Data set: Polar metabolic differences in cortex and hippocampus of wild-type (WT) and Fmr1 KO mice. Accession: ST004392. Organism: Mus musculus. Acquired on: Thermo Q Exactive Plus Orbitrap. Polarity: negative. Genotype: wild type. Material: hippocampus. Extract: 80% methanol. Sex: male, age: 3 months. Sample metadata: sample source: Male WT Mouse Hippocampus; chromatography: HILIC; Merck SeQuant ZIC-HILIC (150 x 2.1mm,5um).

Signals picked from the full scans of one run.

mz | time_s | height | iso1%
88.039 | 716 | 3.3e5 | -
271.473 | 716 | 6.9e4 | 27
126.055 | 716 | 3.1e4 | -
204.033 | 717 | 6.4e4 | -
138.019 | 717 | 3.5e4 | -
543.951 | 718 | 3.0e5 | -
641.930 | 718 | 3.5e4 | -
128.034 | 719 | 2.8e5 | -
248.023 | 719 | 7.0e4 | -
88.039 | 720 | 2.8e5 | -
565.934 | 720 | 3.9e4 | 28
544.954 | 721 | 8.0e4 | -
80.964 | 722 | 7.5e4 | -
545.951 | 722 | 5.1e4 | -
601.011 | 723 | 3.2e4 | -
134.864 | 725 | 6.2e4 | -
189.077 | 725 | 3.2e4 | -
386.034 | 729 | 5.0e4 | -
188.939 | 729 | 4.0e4 | -
124.006 | 732 | 1.9e5 | -
132.867 | 732 | 1.1e5 | -
162.959 | 732 | 4.4e4 | -
186.078 | 732 | 4.2e4 | -
124.050 | 732 | 3.7e4 | -
196.928 | 733 | 4.5e4 | -
485.199 | 733 | 3.8e4 | 32
220.899 | 733 | 3.7e4 | -
328.059 | 735 | 5.8e4 | 11
152.926 | 735 | 3.7e4 | -
175.043 | 735 | 3.6e4 | -
125.096 | 735 | 3.1e4 | -
323.146 | 736 | 7.8e4 | 13
162.892 | 736 | 4.3e4 | -
198.923 | 736 | 3.4e4 | -
176.941 | 738 | 7.3e4 | -
192.919 | 738 | 3.2e4 | -
180.957 | 739 | 5.1e4 | -
224.915 | 739 | 4.8e4 | -
228.931 | 739 | 3.3e4 | -
124.006 | 741 | 2.1e5 | -
